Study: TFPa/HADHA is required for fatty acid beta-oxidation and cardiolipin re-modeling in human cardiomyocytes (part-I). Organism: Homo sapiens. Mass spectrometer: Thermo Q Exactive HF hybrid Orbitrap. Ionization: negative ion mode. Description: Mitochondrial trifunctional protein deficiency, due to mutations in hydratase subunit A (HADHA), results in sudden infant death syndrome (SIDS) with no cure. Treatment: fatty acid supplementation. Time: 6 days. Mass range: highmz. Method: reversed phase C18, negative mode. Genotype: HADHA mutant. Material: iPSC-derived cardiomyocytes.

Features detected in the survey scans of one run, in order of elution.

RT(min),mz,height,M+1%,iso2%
11.97,1442.2756,2.2e4,91,-
11.97,1221.9825,1.9e4,-,-
11.99,1548.2277,1.8e4,78,50
12.00,1258.8919,3.7e4,-,-
12.01,1253.8991,3.4e4,-,-
12.01,1458.2949,2.4e4,79,-
12.02,1259.8940,4.0e4,-,-
12.02,1480.1350,1.8e4,-,-
12.02,1502.6273,1.7e4,-,-
12.03,1282.8773,4.3e4,-,-
12.03,1371.9477,1.7e4,-,-
12.04,1254.9028,2.4e4,-,-
12.04,1516.6426,2.2e4,-,-
12.04,1236.1058,7.4e4,100,47
12.04,1372.9471,2.1e4,85,-
12.04,1298.9933,3.6e4,64,41
12.04,1297.9651,3.6e4,-,-
12.05,1260.8917,3.5e4,-,-
12.05,1212.0630,3.0e4,93,69
12.05,1222.0898,2.9e4,112,43
12.05,1517.6462,2.0e4,63,-
12.05,1472.2007,1.9e4,103,57
12.05,1498.2189,2.8e4,116,68
12.07,1294.9517,1.2e5,-,-
12.07,1296.9555,8.4e4,40,-
12.07,1284.0801,2.6e4,-,-
12.07,1310.9189,2.0e4,-,-
12.09,1252.9043,3.2e4,-,-
12.10,1258.1288,5.4e4,121,67
12.12,1265.9191,2.3e4,-,-
12.12,1268.8999,2.0e4,-,-
12.12,1295.9548,1.2e5,-,-
12.12,1338.9970,9.7e4,-,-
12.12,1208.8921,7.4e4,-,-
12.12,1559.6929,5.4e4,-,-
12.12,1545.6780,4.9e4,-,-
12.12,1310.9503,2.5e4,-,-
12.12,1302.1530,2.4e4,88,-
12.12,1267.9240,2.3e4,-,-
12.12,1375.9772,2.2e4,-,-
